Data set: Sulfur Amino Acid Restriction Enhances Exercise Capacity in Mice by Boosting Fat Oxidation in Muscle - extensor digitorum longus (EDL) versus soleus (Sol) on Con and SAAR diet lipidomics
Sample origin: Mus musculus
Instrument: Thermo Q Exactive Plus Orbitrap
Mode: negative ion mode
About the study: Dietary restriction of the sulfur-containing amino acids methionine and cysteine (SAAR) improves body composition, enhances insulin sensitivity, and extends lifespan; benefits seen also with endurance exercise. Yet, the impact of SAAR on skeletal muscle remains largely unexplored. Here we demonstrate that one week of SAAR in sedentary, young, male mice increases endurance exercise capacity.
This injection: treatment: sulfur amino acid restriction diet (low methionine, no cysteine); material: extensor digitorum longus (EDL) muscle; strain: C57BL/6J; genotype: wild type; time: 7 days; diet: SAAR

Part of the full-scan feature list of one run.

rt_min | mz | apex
7.58 | 337.185 | 1.5e5
7.58 | 222.077 | 1.5e5
7.58 | 347.200 | 1.5e5
7.58 | 403.225 | 1.3e5
7.58 | 210.077 | 1.2e5
7.58 | 319.156 | 1.2e5
7.58 | 503.315 | 1.1e5
7.58 | 367.168 | 1.1e5
7.58 | 459.289 | 1.1e5
7.58 | 321.220 | 1.1e5
7.58 | 445.273 | 1.1e5
7.58 | 479.338 | 1.0e5
7.58 | 546.329 | 1.0e5
7.58 | 504.318 | 9.6e4
7.58 | 486.307 | 8.6e4
7.58 | 310.211 | 8.2e4
7.60 | 439.307 | 4.2e5
7.60 | 281.212 | 3.6e5
7.60 | 467.338 | 3.2e5
7.60 | 453.323 | 3.2e5
7.60 | 303.161 | 2.4e5
7.60 | 289.181 | 2.1e5
7.60 | 221.191 | 2.0e5
7.60 | 357.208 | 1.7e5
7.60 | 337.135 | 1.7e5
7.60 | 398.219 | 1.3e5
7.60 | 447.289 | 1.1e5
7.60 | 203.108 | 1.1e5
7.60 | 489.300 | 1.1e5
7.60 | 530.333 | 9.8e4
7.60 | 435.275 | 9.7e4
7.60 | 201.113 | 8.9e4
7.60 | 565.374 | 8.6e4
7.60 | 543.216 | 8.3e4
7.60 | 551.359 | 7.9e4
7.62 | 397.296 | 6.5e5
7.62 | 497.349 | 3.1e5
7.62 | 433.216 | 1.5e5
7.62 | 567.391 | 1.5e5
7.62 | 429.322 | 1.4e5
